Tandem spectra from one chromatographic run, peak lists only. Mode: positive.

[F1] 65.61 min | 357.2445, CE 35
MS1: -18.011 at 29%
> (107.027,1%)
> (108.879,1%)
> (135.144,2%)
> (172.860,1%)
> (214.217,1%)
> (241.148,1%)
> (253.117,1%)
> (255.216,2%)
> (263.212,2%)
> (267.301,1%)
> (269.100,1%)
> (283.240,3%)
> (293.235,1%)
> (311.121,3%)
> (321.237,9%)
> (323.146,1%)
> (339.276,100%)

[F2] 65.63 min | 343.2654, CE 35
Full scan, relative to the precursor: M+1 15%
> (254.304,1%)
> (268.309,4%)
> (307.241,3%)
> (325.270,100%)

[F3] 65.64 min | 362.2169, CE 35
> (143.141,36%)
> (199.121,70%)
> (213.185,29%)
> (221.098,28%)
> (237.262,34%)
> (299.028,37%)
> (304.196,47%)
> (305.371,87%)
> (312.162,33%)
> (317.388,26%)
> (321.182,38%)
> (326.060,78%)
> (326.866,62%)
> (330.743,50%)
> (334.259,77%)
> (343.818,49%)
> (345.293,100%)
> (357.379,34%)

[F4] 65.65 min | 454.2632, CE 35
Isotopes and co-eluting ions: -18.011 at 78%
> (150.922,12%)
> (209.106,14%)
> (291.221,12%)
> (308.664,15%)
> (324.361,17%)
> (336.108,15%)
> (345.112,14%)
> (366.284,22%)
> (379.364,27%)
> (394.306,34%)
> (395.118,19%)
> (402.739,18%)
> (418.811,26%)
> (423.112,17%)
> (431.750,14%)
> (433.074,12%)
> (436.242,100%)
> (437.064,61%)

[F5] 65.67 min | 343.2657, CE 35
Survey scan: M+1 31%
> (240.191,6%)
> (255.125,2%)
> (268.260,2%)
> (307.300,3%)
> (325.220,100%)
> (326.187,1%)

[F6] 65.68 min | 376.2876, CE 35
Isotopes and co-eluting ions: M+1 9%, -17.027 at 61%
> (132.935,8%)
> (208.933,9%)
> (237.874,7%)
> (271.057,15%)
> (272.126,11%)
> (301.340,7%)
> (310.170,8%)
> (313.203,28%)
> (316.265,16%)
> (325.229,17%)
> (327.232,9%)
> (330.272,16%)
> (332.903,9%)
> (335.088,13%)
> (340.959,44%)
> (345.207,13%)
> (358.303,100%)
> (359.222,57%)

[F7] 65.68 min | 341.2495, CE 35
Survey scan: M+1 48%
> (106.969,1%)
> (109.069,1%)
> (121.044,2%)
> (122.934,1%)
> (135.117,3%)
> (161.070,3%)
> (171.107,1%)
> (177.140,2%)
> (188.974,2%)
> (209.056,3%)
> (223.096,1%)
> (231.242,1%)
> (247.262,5%)
> (255.021,1%)
> (283.070,1%)
> (295.151,2%)
> (305.238,6%)
> (323.215,100%)

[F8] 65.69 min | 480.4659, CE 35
> (137.011,12%)
> (181.117,20%)
> (210.005,17%)
> (293.293,15%)
> (310.109,16%)
> (337.344,18%)
> (363.335,16%)
> (380.456,17%)
> (384.333,17%)
> (393.101,27%)
> (418.398,13%)
> (420.383,26%)
> (423.193,32%)
> (434.234,35%)
> (439.230,12%)
> (444.422,24%)
> (461.988,85%)
> (462.680,100%)

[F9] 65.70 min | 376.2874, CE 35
> (139.003,10%)
> (156.897,9%)
> (170.938,9%)
> (217.265,7%)
> (269.921,18%)
> (279.092,20%)
> (285.206,7%)
> (292.967,17%)
> (313.074,24%)
> (326.689,10%)
> (330.013,17%)
> (334.674,36%)
> (335.406,9%)
> (341.414,13%)
> (345.012,19%)
> (352.695,23%)
> (358.007,70%)
> (358.958,100%)

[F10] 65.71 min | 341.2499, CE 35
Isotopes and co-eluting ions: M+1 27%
> (109.022,2%)
> (121.065,5%)
> (135.139,3%)
> (139.034,1%)
> (143.042,2%)
> (147.030,2%)
> (149.046,2%)
> (161.062,2%)
> (163.110,1%)
> (165.046,1%)
> (171.042,1%)
> (197.107,1%)
> (245.124,1%)
> (247.272,3%)
> (295.169,2%)
> (299.204,3%)
> (305.268,4%)
> (323.293,100%)

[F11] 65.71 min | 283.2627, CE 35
> (94.944,37%)
> (109.052,9%)
> (121.159,6%)
> (122.939,14%)
> (134.983,20%)
> (149.117,16%)
> (155.168,6%)
> (163.009,11%)
> (165.145,7%)
> (169.023,12%)
> (177.134,10%)
> (185.162,5%)
> (205.214,8%)
> (213.126,8%)
> (225.051,8%)
> (237.048,7%)
> (247.204,44%)
> (265.167,100%)

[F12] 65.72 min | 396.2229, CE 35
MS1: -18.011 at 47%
> (117.043,5%)
> (136.971,7%)
> (181.030,5%)
> (213.235,9%)
> (238.092,8%)
> (252.276,7%)
> (280.875,5%)
> (301.297,6%)
> (302.118,5%)
> (308.064,7%)
> (336.209,7%)
> (337.228,8%)
> (349.161,5%)
> (350.091,14%)
> (361.704,7%)
> (373.392,8%)
> (378.337,100%)
> (379.181,21%)

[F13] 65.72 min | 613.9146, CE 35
> (236.191,39%)
> (347.112,20%)
> (354.369,20%)
> (357.185,50%)
> (388.307,20%)
> (425.668,29%)
> (435.492,32%)
> (451.511,20%)
> (465.236,35%)
> (505.484,28%)
> (525.039,51%)
> (539.430,23%)
> (551.303,18%)
> (553.387,41%)
> (568.085,45%)
> (595.346,100%)
> (596.321,27%)
> (597.048,19%)

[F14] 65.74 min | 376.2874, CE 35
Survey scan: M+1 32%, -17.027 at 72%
> (123.136,14%)
> (136.883,21%)
> (166.996,10%)
> (182.869,13%)
> (194.146,11%)
> (240.954,10%)
> (263.082,10%)
> (292.924,20%)
> (299.202,23%)
> (312.368,14%)
> (313.062,12%)
> (323.129,16%)
> (334.811,15%)
> (341.416,75%)
> (347.652,19%)
> (358.231,96%)
> (359.106,100%)
> (364.109,11%)

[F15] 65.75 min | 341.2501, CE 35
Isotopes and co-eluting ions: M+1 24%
> (106.982,2%)
> (108.986,2%)
> (121.036,2%)
> (134.975,2%)
> (149.012,3%)
> (157.097,1%)
> (175.111,2%)
> (209.192,1%)
> (217.075,1%)
> (222.934,1%)
> (227.099,1%)
> (245.185,2%)
> (247.121,3%)
> (267.007,2%)
> (299.230,1%)
> (305.264,3%)
> (323.229,100%)
> (324.368,1%)

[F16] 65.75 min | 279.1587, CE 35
> (133.070,13%)
> (149.062,32%)
> (163.073,8%)
> (167.081,21%)
> (179.157,13%)
> (193.010,65%)
> (200.957,11%)
> (204.950,69%)
> (209.071,14%)
> (219.036,12%)
> (221.027,100%)
> (223.094,16%)
> (235.065,87%)
> (237.193,30%)
> (243.224,23%)
> (252.946,43%)
> (261.214,93%)
> (262.942,43%)

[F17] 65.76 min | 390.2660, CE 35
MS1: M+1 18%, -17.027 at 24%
> (153.088,5%)
> (162.973,7%)
> (163.934,7%)
> (193.052,7%)
> (287.217,7%)
> (295.072,13%)
> (327.330,7%)
> (341.215,100%)
> (344.425,14%)
> (345.172,5%)
> (347.302,12%)
> (349.237,5%)
> (354.222,8%)
> (355.183,29%)
> (359.105,14%)
> (361.131,10%)
> (372.664,40%)
> (373.382,48%)

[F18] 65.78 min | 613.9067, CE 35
> (221.018,32%)
> (309.158,35%)
> (353.305,66%)
> (356.032,46%)
> (357.415,46%)
> (365.362,41%)
> (369.087,31%)
> (445.107,44%)
> (463.167,44%)
> (495.765,75%)
> (509.081,37%)
> (523.345,39%)
> (539.433,100%)
> (543.448,27%)
> (554.431,29%)
> (567.536,49%)
> (595.464,70%)
> (596.432,31%)

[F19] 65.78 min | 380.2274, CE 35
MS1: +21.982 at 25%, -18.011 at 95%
> (130.855,3%)
> (132.964,3%)
> (163.929,4%)
> (192.901,4%)
> (195.046,7%)
> (241.099,5%)
> (262.089,11%)
> (290.267,6%)
> (297.174,5%)
> (326.150,4%)
> (335.892,9%)
> (338.872,11%)
> (343.403,8%)
> (345.416,9%)
> (362.158,100%)
> (363.010,11%)
> (371.393,7%)
> (376.138,6%)

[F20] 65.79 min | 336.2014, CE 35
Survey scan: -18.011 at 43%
> (110.944,10%)
> (123.074,24%)
> (162.034,10%)
> (195.234,6%)
> (200.953,8%)
> (248.282,6%)
> (251.135,30%)
> (259.280,8%)
> (261.216,9%)
> (261.986,7%)
> (276.135,9%)
> (277.050,11%)
> (278.282,10%)
> (292.338,12%)
> (310.355,8%)
> (318.212,100%)
> (318.865,37%)
> (323.059,7%)

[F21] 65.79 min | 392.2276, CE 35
> (136.103,4%)
> (148.978,100%)
> (150.019,38%)
> (166.886,31%)
> (168.011,14%)
> (190.822,4%)
> (205.053,6%)
> (260.244,7%)
> (278.881,21%)
> (280.000,34%)
> (290.219,5%)
> (334.356,4%)
> (340.951,5%)
> (343.022,5%)
> (356.387,9%)
> (371.920,4%)
> (375.337,13%)
> (383.150,6%)

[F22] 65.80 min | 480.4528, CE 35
> (166.926,14%)
> (195.110,16%)
> (217.176,13%)
> (227.159,18%)
> (268.107,34%)
> (364.380,20%)
> (369.206,12%)
> (388.686,14%)
> (412.977,11%)
> (422.292,26%)
> (423.372,22%)
> (434.190,12%)
> (444.347,45%)
> (445.069,22%)
> (458.429,20%)
> (460.836,13%)
> (462.358,100%)
> (463.175,18%)

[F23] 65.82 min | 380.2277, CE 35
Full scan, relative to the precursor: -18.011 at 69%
> (123.105,5%)
> (128.905,3%)
> (142.900,2%)
> (178.091,4%)
> (217.236,4%)
> (224.178,3%)
> (278.888,3%)
> (289.156,2%)
> (304.215,6%)
> (322.253,7%)
> (324.321,6%)
> (328.665,4%)
> (334.269,5%)
> (339.034,8%)
> (343.214,3%)
> (362.224,100%)
> (363.287,11%)
> (371.345,10%)

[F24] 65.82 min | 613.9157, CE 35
> (251.829,12%)
> (283.072,20%)
> (309.255,15%)
> (383.052,17%)
> (384.393,14%)
> (405.279,13%)
> (417.298,19%)
> (425.238,14%)
> (439.479,12%)
> (471.792,20%)
> (553.691,32%)
> (556.236,21%)
> (558.078,54%)
> (565.482,20%)
> (570.787,21%)
> (588.980,37%)
> (595.225,41%)
> (596.350,100%)

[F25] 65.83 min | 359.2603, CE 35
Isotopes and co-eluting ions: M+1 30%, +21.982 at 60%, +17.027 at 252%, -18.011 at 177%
> (132.947,3%)
> (149.131,2%)
> (175.147,2%)
> (210.842,3%)
> (217.184,6%)
> (247.185,3%)
> (251.234,2%)
> (267.322,3%)
> (285.134,12%)
> (296.269,5%)
> (297.328,5%)
> (313.162,9%)
> (317.914,11%)
> (323.394,12%)
> (328.001,3%)
> (331.070,2%)
> (341.151,100%)
> (342.205,2%)

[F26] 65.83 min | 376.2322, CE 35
> (123.065,16%)
> (173.137,10%)
> (174.204,6%)
> (195.034,12%)
> (228.187,9%)
> (232.087,7%)
> (271.118,7%)
> (288.050,7%)
> (292.964,12%)
> (313.303,19%)
> (327.057,7%)
> (331.405,6%)
> (334.038,14%)
> (334.843,8%)
> (340.282,27%)
> (341.203,19%)
> (358.401,100%)
> (359.251,40%)

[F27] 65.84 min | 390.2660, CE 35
> (128.839,13%)
> (139.039,5%)
> (149.045,14%)
> (149.918,7%)
> (167.026,12%)
> (195.050,9%)
> (245.936,8%)
> (258.980,7%)
> (263.285,7%)
> (280.927,7%)
> (289.134,7%)
> (331.245,29%)
> (341.116,100%)
> (345.227,6%)
> (348.388,6%)
> (355.136,19%)
> (372.284,44%)
> (373.226,28%)

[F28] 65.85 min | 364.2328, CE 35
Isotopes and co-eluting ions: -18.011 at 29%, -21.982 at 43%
> (115.057,6%)
> (140.912,4%)
> (156.863,4%)
> (162.136,5%)
> (165.159,5%)
> (171.028,9%)
> (195.115,6%)
> (264.139,7%)
> (270.961,7%)
> (292.323,5%)
> (313.305,5%)
> (315.105,15%)
> (318.217,11%)
> (328.977,14%)
> (346.175,100%)
> (347.078,9%)
> (348.211,4%)
> (348.878,6%)

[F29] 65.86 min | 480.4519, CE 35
> (148.893,20%)
> (368.257,11%)
> (371.171,19%)
> (374.250,11%)
> (377.151,17%)
> (382.927,16%)
> (387.104,14%)
> (391.186,11%)
> (420.374,29%)
> (421.285,17%)
> (422.250,11%)
> (434.416,11%)
> (439.120,18%)
> (444.975,29%)
> (460.454,16%)
> (462.319,31%)
> (463.039,100%)
> (464.192,12%)

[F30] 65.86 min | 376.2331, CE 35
> (120.878,7%)
> (157.176,9%)
> (169.081,10%)
> (171.035,7%)
> (186.884,12%)
> (208.938,8%)
> (267.337,7%)
> (280.997,10%)
> (285.089,8%)
> (291.258,14%)
> (293.173,10%)
> (322.124,10%)
> (331.141,17%)
> (332.255,17%)
> (334.927,30%)
> (340.849,20%)
> (358.218,100%)
> (359.032,38%)

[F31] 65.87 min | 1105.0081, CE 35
> (1087.305,100%)

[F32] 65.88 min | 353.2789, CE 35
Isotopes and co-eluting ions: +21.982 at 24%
> (185.118,2%)
> (206.077,3%)
> (208.165,2%)
> (241.210,3%)
> (251.192,2%)
> (265.203,4%)
> (279.275,2%)
> (283.250,15%)
> (290.211,2%)
> (293.164,2%)
> (295.268,5%)
> (300.263,40%)
> (301.307,18%)
> (311.687,4%)
> (318.326,100%)
> (319.255,12%)
> (335.339,60%)
> (336.217,48%)

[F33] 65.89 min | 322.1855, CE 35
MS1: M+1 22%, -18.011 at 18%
> (110.954,13%)
> (112.904,11%)
> (120.020,6%)
> (124.981,5%)
> (139.081,5%)
> (141.028,8%)
> (150.098,11%)
> (156.814,8%)
> (169.128,6%)
> (199.982,7%)
> (263.147,9%)
> (280.321,8%)
> (285.847,5%)
> (291.264,14%)
> (294.267,8%)
> (303.352,12%)
> (304.010,100%)
> (304.926,25%)

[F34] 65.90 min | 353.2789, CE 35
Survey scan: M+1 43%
> (185.186,2%)
> (192.093,1%)
> (206.099,3%)
> (220.138,4%)
> (221.101,5%)
> (255.165,2%)
> (265.184,6%)
> (272.134,2%)
> (283.259,20%)
> (290.159,5%)
> (293.171,3%)
> (295.109,6%)
> (300.265,53%)
> (301.244,15%)
> (318.292,100%)
> (319.281,17%)
> (335.236,59%)
> (336.220,59%)

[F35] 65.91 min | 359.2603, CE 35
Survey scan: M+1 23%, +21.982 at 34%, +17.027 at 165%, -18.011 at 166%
> (137.101,3%)
> (143.058,4%)
> (247.081,3%)
> (251.210,7%)
> (259.322,3%)
> (265.317,7%)
> (268.277,7%)
> (269.261,6%)
> (271.094,3%)
> (273.082,3%)
> (285.046,5%)
> (313.246,3%)
> (314.983,3%)
> (317.313,4%)
> (323.284,12%)
> (336.830,3%)
> (341.189,100%)
> (342.032,6%)

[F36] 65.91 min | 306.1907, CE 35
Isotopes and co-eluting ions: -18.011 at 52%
> (99.023,18%)
> (109.125,7%)
> (113.110,20%)
> (124.899,11%)
> (152.033,5%)
> (183.070,5%)
> (186.876,5%)
> (222.208,11%)
> (223.120,11%)
> (243.022,6%)
> (246.165,7%)
> (260.013,20%)
> (265.014,17%)
> (269.968,18%)
> (271.007,28%)
> (288.273,100%)
> (289.066,82%)
> (290.133,5%)

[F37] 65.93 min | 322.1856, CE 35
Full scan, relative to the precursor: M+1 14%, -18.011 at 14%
> (93.044,7%)
> (94.956,10%)
> (97.042,5%)
> (98.937,9%)
> (111.065,23%)
> (112.975,7%)
> (123.118,7%)
> (128.864,6%)
> (149.089,5%)
> (171.191,4%)
> (206.214,6%)
> (275.981,16%)
> (281.082,11%)
> (285.123,5%)
> (291.028,6%)
> (304.013,100%)
> (305.064,7%)
> (312.825,10%)

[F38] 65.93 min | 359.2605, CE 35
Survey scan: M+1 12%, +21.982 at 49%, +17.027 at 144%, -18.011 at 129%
> (145.155,2%)
> (179.066,4%)
> (215.197,2%)
> (251.311,2%)
> (268.287,10%)
> (269.236,2%)
> (270.964,5%)
> (281.710,4%)
> (285.229,5%)
> (295.793,4%)
> (313.323,7%)
> (315.143,2%)
> (317.134,8%)
> (318.007,3%)
> (323.342,19%)
> (328.231,3%)
> (341.201,100%)
> (342.020,12%)

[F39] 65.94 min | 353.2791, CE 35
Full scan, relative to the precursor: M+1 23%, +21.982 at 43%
> (203.076,1%)
> (206.140,6%)
> (220.186,2%)
> (221.162,2%)
> (234.279,2%)
> (265.076,5%)
> (279.106,1%)
> (283.160,16%)
> (290.334,2%)
> (293.089,2%)
> (295.168,5%)
> (300.250,46%)
> (301.370,19%)
> (312.229,2%)
> (318.224,100%)
> (319.218,11%)
> (335.287,53%)
> (336.166,50%)

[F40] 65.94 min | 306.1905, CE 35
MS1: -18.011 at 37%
> (96.922,12%)
> (113.054,11%)
> (121.972,5%)
> (123.063,8%)
> (181.082,5%)
> (200.982,6%)
> (205.018,6%)
> (234.994,6%)
> (243.203,6%)
> (248.121,7%)
> (256.768,10%)
> (260.103,22%)
> (264.065,8%)
> (265.073,43%)
> (271.274,6%)
> (288.197,100%)
> (289.073,57%)
> (296.739,13%)

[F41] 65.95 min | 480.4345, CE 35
> (171.199,41%)
> (181.053,47%)
> (297.153,39%)
> (343.191,30%)
> (351.414,27%)
> (358.756,21%)
> (376.404,36%)
> (406.716,61%)
> (422.325,35%)
> (423.359,62%)
> (427.430,31%)
> (434.146,30%)
> (444.402,26%)
> (445.223,32%)
> (461.534,49%)
> (462.308,100%)
> (463.514,63%)
> (471.360,23%)

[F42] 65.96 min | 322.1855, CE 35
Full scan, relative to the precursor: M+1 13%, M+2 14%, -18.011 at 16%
> (94.926,5%)
> (99.004,5%)
> (111.096,18%)
> (113.051,12%)
> (135.098,3%)
> (143.153,4%)
> (233.185,5%)
> (260.040,5%)
> (263.035,3%)
> (265.186,6%)
> (275.170,3%)
> (275.974,3%)
> (278.208,3%)
> (286.774,13%)
> (290.939,6%)
> (293.781,4%)
> (303.871,100%)
> (305.159,20%)

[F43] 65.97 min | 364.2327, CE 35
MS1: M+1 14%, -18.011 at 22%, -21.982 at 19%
> (140.841,4%)
> (147.097,4%)
> (210.125,6%)
> (251.163,5%)
> (252.911,5%)
> (255.314,4%)
> (261.996,7%)
> (275.184,5%)
> (278.111,4%)
> (284.008,3%)
> (300.901,5%)
> (305.965,5%)
> (318.310,6%)
> (319.920,4%)
> (322.242,7%)
> (323.035,4%)
> (346.216,100%)
> (347.170,32%)

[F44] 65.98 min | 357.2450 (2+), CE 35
> (199.211,2%)
> (244.862,2%)
> (254.813,1%)
> (263.310,2%)
> (268.219,2%)
> (269.047,4%)
> (271.047,2%)
> (283.047,1%)
> (297.193,2%)
> (313.761,1%)
> (316.116,2%)
> (321.270,6%)
> (325.415,2%)
> (337.366,1%)
> (339.243,100%)
> (340.176,2%)

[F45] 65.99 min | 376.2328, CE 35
> (112.928,9%)
> (125.051,7%)
> (143.037,10%)
> (153.096,11%)
> (193.071,10%)
> (209.183,8%)
> (268.300,11%)
> (284.750,8%)
> (300.079,11%)
> (312.925,21%)
> (320.132,9%)
> (327.393,8%)
> (330.239,22%)
> (348.354,12%)
> (352.069,7%)
> (358.392,100%)
> (359.227,81%)
> (373.176,7%)

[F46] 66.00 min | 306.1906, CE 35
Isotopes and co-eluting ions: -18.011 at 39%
> (96.968,17%)
> (151.075,10%)
> (152.105,11%)
> (165.879,11%)
> (169.086,16%)
> (185.007,7%)
> (186.775,10%)
> (197.192,9%)
> (217.030,9%)
> (220.117,9%)
> (232.250,6%)
> (248.233,14%)
> (250.196,11%)
> (259.974,8%)
> (265.107,27%)
> (270.927,11%)
> (288.329,100%)
> (289.187,45%)

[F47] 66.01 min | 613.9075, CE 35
> (209.125,46%)
> (220.854,38%)
> (295.094,55%)
> (311.250,93%)
> (346.005,41%)
> (369.307,73%)
> (371.115,36%)
> (391.267,41%)
> (439.280,29%)
> (525.446,53%)
> (550.395,40%)
> (553.339,33%)
> (554.346,28%)
> (555.516,57%)
> (583.219,28%)
> (595.524,88%)
> (596.351,100%)
> (597.609,34%)

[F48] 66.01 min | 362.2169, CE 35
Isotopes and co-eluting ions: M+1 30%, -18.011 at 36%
> (122.907,20%)
> (208.823,20%)
> (225.141,16%)
> (226.762,17%)
> (258.140,18%)
> (282.219,26%)
> (285.010,23%)
> (288.139,16%)
> (299.114,89%)
> (302.087,23%)
> (312.211,39%)
> (318.223,28%)
> (320.652,100%)
> (338.808,39%)
> (342.247,17%)
> (345.401,45%)
> (347.394,22%)
> (354.130,19%)

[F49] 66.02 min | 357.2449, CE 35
> (165.078,1%)
> (198.991,2%)
> (201.233,1%)
> (212.924,1%)
> (239.138,2%)
> (245.078,2%)
> (255.181,1%)
> (256.960,2%)
> (263.186,3%)
> (269.280,3%)
> (303.320,3%)
> (316.281,2%)
> (321.110,2%)
> (329.305,2%)
> (339.237,100%)
> (339.887,2%)

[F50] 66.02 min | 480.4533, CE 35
> (177.157,22%)
> (214.889,22%)
> (237.967,20%)
> (244.806,20%)
> (249.296,12%)
> (251.182,24%)
> (266.189,12%)
> (292.194,26%)
> (351.274,13%)
> (399.109,21%)
> (420.272,23%)
> (423.138,44%)
> (428.661,18%)
> (439.138,44%)
> (442.226,16%)
> (445.118,32%)
> (461.968,100%)
> (463.213,40%)

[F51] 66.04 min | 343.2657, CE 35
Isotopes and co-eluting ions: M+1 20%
> (123.067,2%)
> (185.180,1%)
> (213.067,2%)
> (240.216,2%)
> (247.153,1%)
> (297.113,1%)
> (307.118,4%)
> (325.208,100%)

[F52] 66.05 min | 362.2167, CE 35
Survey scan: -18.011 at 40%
> (106.993,4%)
> (136.953,5%)
> (139.128,24%)
> (214.050,5%)
> (234.206,4%)
> (259.053,5%)
> (262.056,7%)
> (270.236,20%)
> (278.977,4%)
> (282.181,6%)
> (284.878,4%)
> (291.320,4%)
> (299.003,21%)
> (313.128,23%)
> (318.369,31%)
> (326.722,18%)
> (344.193,100%)
> (345.043,92%)

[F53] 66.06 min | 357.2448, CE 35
> (126.989,2%)
> (155.121,2%)
> (170.977,1%)
> (184.187,1%)
> (197.212,1%)
> (213.147,2%)
> (227.144,2%)
> (245.231,4%)
> (251.176,3%)
> (263.199,2%)
> (269.042,3%)
> (271.162,3%)
> (283.256,3%)
> (315.119,1%)
> (321.310,6%)
> (326.087,2%)
> (339.242,100%)
> (340.082,3%)

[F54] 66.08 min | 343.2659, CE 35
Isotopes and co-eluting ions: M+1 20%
> (247.306,1%)
> (269.144,2%)
> (307.289,4%)
> (325.250,100%)

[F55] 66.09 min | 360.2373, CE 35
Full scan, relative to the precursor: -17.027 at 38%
> (122.998,23%)
> (136.959,11%)
> (171.079,11%)
> (178.194,17%)
> (184.969,19%)
> (193.134,10%)
> (195.056,41%)
> (238.741,19%)
> (265.711,12%)
> (291.326,14%)
> (297.217,14%)
> (313.952,16%)
> (315.232,47%)
> (318.894,25%)
> (324.974,100%)
> (329.059,45%)
> (340.022,29%)
> (343.340,70%)

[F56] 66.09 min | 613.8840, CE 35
> (311.140,35%)
> (323.197,28%)
> (353.278,29%)
> (437.152,30%)
> (441.419,23%)
> (454.358,27%)
> (467.325,29%)
> (469.699,45%)
> (479.111,46%)
> (484.290,28%)
> (511.523,48%)
> (525.451,100%)
> (530.815,27%)
> (555.114,43%)
> (556.096,96%)
> (566.812,26%)
> (567.946,39%)
> (595.202,82%)

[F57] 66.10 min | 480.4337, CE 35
> (177.107,11%)
> (196.992,8%)
> (245.149,9%)
> (279.070,11%)
> (281.339,11%)
> (341.395,11%)
> (392.072,19%)
> (414.172,11%)
> (414.806,20%)
> (420.049,13%)
> (421.124,9%)
> (422.163,12%)
> (427.067,11%)
> (434.132,12%)
> (444.393,16%)
> (445.277,17%)
> (462.286,100%)
> (463.309,31%)

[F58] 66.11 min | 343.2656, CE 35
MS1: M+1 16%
> (240.253,2%)
> (247.264,1%)
> (255.075,2%)
> (307.282,4%)
> (325.263,100%)

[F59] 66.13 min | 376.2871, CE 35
> (140.868,30%)
> (208.103,21%)
> (257.124,33%)
> (260.071,20%)
> (270.060,21%)
> (275.029,19%)
> (277.126,31%)
> (300.773,19%)
> (304.289,18%)
> (314.200,29%)
> (327.405,64%)
> (333.088,36%)
> (334.996,61%)
> (340.711,45%)
> (344.664,45%)
> (356.971,27%)
> (357.699,18%)
> (359.284,100%)

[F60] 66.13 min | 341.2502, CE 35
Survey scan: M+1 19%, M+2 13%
> (109.058,2%)
> (120.994,4%)
> (135.160,3%)
> (147.055,2%)
> (163.073,1%)
> (164.999,1%)
> (169.030,1%)
> (175.179,2%)
> (177.075,2%)
> (209.157,3%)
> (217.135,1%)
> (231.261,2%)
> (245.149,2%)
> (247.275,4%)
> (295.216,2%)
> (299.302,2%)
> (305.108,4%)
> (323.210,100%)

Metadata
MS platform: LTQ-FT (Thermo Fisher Scientific)
This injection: blank injection
Title: LC-MS analysis of parsley
